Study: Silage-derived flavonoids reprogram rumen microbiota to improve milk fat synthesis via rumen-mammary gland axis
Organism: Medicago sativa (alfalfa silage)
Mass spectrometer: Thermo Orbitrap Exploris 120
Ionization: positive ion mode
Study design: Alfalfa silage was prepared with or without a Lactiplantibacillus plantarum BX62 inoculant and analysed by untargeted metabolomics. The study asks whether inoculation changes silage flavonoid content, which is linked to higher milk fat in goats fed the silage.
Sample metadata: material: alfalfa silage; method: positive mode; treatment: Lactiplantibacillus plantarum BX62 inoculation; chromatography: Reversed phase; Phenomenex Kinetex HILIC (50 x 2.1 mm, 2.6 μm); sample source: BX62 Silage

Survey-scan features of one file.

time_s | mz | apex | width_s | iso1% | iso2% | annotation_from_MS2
307 | 652.4991 | 5.2e7 | 3 | 36 | 11 |
307 | 635.4723 | 1.6e7 | 2 | 40 | 8 |
308 | 537.5349 | 4.9e7 | 2 | 37 | 8 |
308 | 657.4543 | 4.4e7 | 3 | 36 | 9 |
308 | 680.5307 | 1.9e7 | 3 | 39 | 8 | C36H74NO10+
308 | 587.4116 | 1.0e7 | 3 | 35 | - |
308 | 327.2888 | 1.0e7 | 2 | 19 | - |
308 | 637.3016 | 4.9e7 | 3 | 43 | 10 |
308 | 84.0806 | 2.3e7 | 3 | - | - |
308 | 920.6872 | 1.1e7 | 3 | 43 | 17 |
308 | 607.2906 | 1.4e9 | 3 | 41 | 9 |
309 | 563.5506 | 4.5e8 | 3 | 40 | 8 | C36H71N2O2+
309 | 613.4279 | 5.5e7 | 3 | 35 | 8 |
309 | 608.4724 | 3.7e7 | 3 | 39 | - |
309 | 636.5041 | 1.9e7 | 3 | 43 | 11 |
309 | 591.4448 | 1.1e7 | 3 | 33 | - |
309 | 282.2786 | 2.3e9 | 4 | 20 | 2 |
309 | 876.6614 | 1.2e7 | 3 | 55 | 20 |
310 | 265.2523 | 3.9e7 | 4 | 21 | 2 |
310 | 247.2417 | 1.0e7 | 4 | - | - |
310 | 569.4020 | 4.4e7 | 3 | 31 | 6 |
310 | 564.4470 | 2.5e7 | 3 | 30 | - | C30H62NO8+
310 | 654.1890 | 1.2e7 | 3 | 38 | 48 |
310 | 593.3095 | 1.2e7 | 3 | 33 | 8 |
310 | 547.4196 | 1.1e7 | 2 | 29 | - |
310 | 832.6351 | 1.8e7 | 3 | 49 | 17 | C42H90NO14+
310 | 592.4781 | 1.7e7 | 3 | 52 | 10 |
310 | 653.2965 | 1.2e7 | 3 | 42 | 9 |
310 | 600.4170 | 1.0e7 | 3 | - | - |
311 | 311.2942 | 4.3e7 | 2 | 21 | 3 |
311 | 392.3157 | 4.0e7 | 2 | 26 | 4 | FA 18:3 amide of leucine, C24H41NO3 [M+H]+
311 | 788.6088 | 2.6e7 | 3 | 53 | 11 |
311 | 525.3758 | 1.4e7 | 3 | 36 | 6 |
311 | 548.4515 | 1.0e7 | 2 | 40 | 10 |
312 | 535.2694 | 2.8e9 | 3 | 38 | 7 |
312 | 744.5824 | 2.9e7 | 3 | 44 | 11 |
312 | 1069.5326 | 1.7e7 | 3 | 73 | 25 |
312 | 749.5383 | 1.0e7 | 3 | 42 | 15 |
313 | 1155.5688 | 1.2e7 | 2 | 76 | 37 |
314 | 621.3062 | 1.5e9 | 4 | 42 | 9 |
314 | 700.5564 | 3.0e7 | 3 | 45 | 11 |
315 | 656.5302 | 2.6e7 | 3 | 38 | 10 |
316 | 612.5047 | 2.5e7 | 3 | 35 | 9 |
317 | 551.4245 | 1.8e8 | 3 | 44 | 10 |
317 | 568.4272 | 1.3e8 | 5 | 45 | 10 |
317 | 84.0806 | 4.8e7 | 4 | - | - | C5H10N+
317 | 683.3226 | 2.2e7 | 3 | 48 | 11 |
317 | 568.4749 | 2.2e7 | 3 | 32 | 7 |
318 | 635.3226 | 5.3e7 | 3 | 42 | 10 |
318 | 789.4218 | 1.8e7 | 4 | 53 | - |
319 | 549.2858 | 2.1e8 | 3 | 39 | 7 |
319 | 524.4521 | 1.8e7 | 3 | 29 | 5 | C28H62NO7+
319 | 426.3002 | 1.6e7 | 5 | 28 | 4 | FA 18:3 amide of phenylalanine, C27H39NO3 [M+H]+
319 | 654.5151 | 1.1e7 | 3 | 38 | - |
320 | 697.3382 | 7.8e7 | 3 | 48 | 12 |
320 | 394.3315 | 3.1e7 | 3 | 26 | 3 | C24H44NO3+
320 | 610.4890 | 1.3e7 | 3 | 33 | - |
321 | 593.2758 | 1.3e8 | 3 | 39 | 8 |
321 | 480.4259 | 1.4e7 | 3 | 29 | - | C26H58NO6+
321 | 508.4571 | 1.3e7 | 3 | 30 | - |
321 | 485.3812 | 1.2e7 | 2 | 30 | - |
321 | 284.2944 | 1.0e9 | 3 | 19 | 2 |
321 | 427.3571 | 3.2e7 | 3 | 32 | - |
321 | 441.3727 | 1.2e7 | 3 | 32 | - | 11-oxo-alpha-amyrin, C30H48O2 [M+H]+
322 | 567.5824 | 7.3e7 | 2 | 39 | 8 |
322 | 661.3385 | 2.8e7 | 3 | 44 | - |
322 | 555.4408 | 1.0e7 | 3 | 39 | - |
322 | 310.3103 | 8.6e7 | 3 | 22 | 2 |
322 | 665.2970 | 4.5e7 | 4 | 41 | 10 |
322 | 391.2843 | 2.8e7 | 2 | 26 | - |
322 | 593.5981 | 1.5e7 | 2 | 42 | 9 |
322 | 419.3731 | 1.3e7 | 2 | 27 | - |
322 | 464.4310 | 1.3e7 | 2 | 29 | - |
322 | 649.3385 | 2.6e7 | 3 | 40 | 10 |
323 | 429.3731 | 1.1e7 | 3 | 29 | 5 |
324 | 563.3011 | 4.8e8 | 2 | 39 | 8 |
324 | 336.3259 | 2.2e7 | 3 | 23 | - | C22H41NO [M+H]+
324 | 84.0806 | 4.2e7 | 2 | - | - |
326 | 568.4272 | 8.2e7 | 7 | 44 | 9 |
326 | 551.4246 | 7.1e7 | 4 | 44 | 10 |
326 | 675.3540 | 4.9e7 | 3 | 46 | 10 |
326 | 84.0806 | 4.4e7 | 4 | - | - |
327 | 663.3542 | 4.7e7 | 3 | 43 | 10 |
327 | 463.3784 | 1.1e7 | 3 | 31 | 5 | C29H51O4+
328 | 885.5528 | 1.7e7 | 5 | 60 | - |
329 | 567.4201 | 1.1e7 | 8 | - | - | C40H55O2+
330 | 370.3317 | 2.5e7 | 3 | 22 | 3 | C22H44NO3+
330 | 639.3336 | 1.1e7 | 2 | 48 | 10 |
330 | 425.3782 | 1.0e7 | 2 | 37 | 5 |
332 | 677.3702 | 1.5e7 | 3 | 46 | 11 |
334 | 663.4539 | 1.1e8 | 4 | 46 | 11 |
335 | 706.4964 | 1.1e7 | 6 | 47 | - |
336 | 708.5116 | 1.4e7 | 6 | 49 | 13 |
336 | 1000.7884 | 4.2e7 | 2 | 74 | 26 |
336 | 570.5098 | 1.7e7 | 5 | 37 | 9 |
336 | 338.3416 | 4.7e8 | 4 | 24 | 3 |
336 | 675.6764 | 5.6e7 | 2 | 48 | 13 | C44H87N2O2+
338 | 84.0807 | 4.1e7 | 3 | - | - |
340 | 579.4988 | 2.1e7 | 4 | 39 | 8 |
340 | 429.3729 | 1.0e8 | 5 | - | - | C29H49O2+
340 | 430.3776 | 5.3e7 | 4 | 19 | 3 |
342 | 445.3679 | 4.3e7 | 5 | 31 | 5 | C29H49O3+
342 | 575.5040 | 1.3e7 | 14 | 43 | - | C37H67O4+
343 | 84.0807 | 4.6e7 | 5 | - | - |
343 | 687.4964 | 1.1e7 | 13 | 41 | - | C38H72O8P+
345 | 611.3652 | 8.3e7 | 4 | 44 | 10 |
345 | 656.4231 | 1.4e7 | 4 | 43 | 10 |
348 | 84.0807 | 4.9e7 | 4 | - | - | C5H10N+
349 | 554.5150 | 1.3e7 | 6 | 37 | 7 |
351 | 84.0807 | 6.3e7 | 2 | - | - | C5H10N+
351 | 128.1434 | 1.1e7 | 8 | 10 | - | C8H18N+
352 | 88.1120 | 1.5e7 | 3 | - | - |
352 | 102.1276 | 1.7e7 | 8 | - | - | C6H16N+
352 | 593.2762 | 1.3e8 | 4 | 40 | 9 |
352 | 282.2792 | 1.1e8 | 4 | 20 | 2 |
352 | 535.2710 | 1.4e7 | 4 | 35 | 7 |
352 | 280.2637 | 1.2e7 | 4 | 18 | 6 |
354 | 316.2848 | 1.5e7 | 5 | 19 | 1 |
354 | 84.0807 | 6.4e7 | 3 | - | - | C5H10N+
354 | 102.0913 | 2.4e7 | 2 | 5 | - | C5H12NO+
354 | 85.0759 | 1.0e7 | 2 | - | - | C4H9N2+
355 | 104.9921 | 2.4e7 | 2 | - | - |
357 | 104.9922 | 4.6e7 | 2 | - | - |
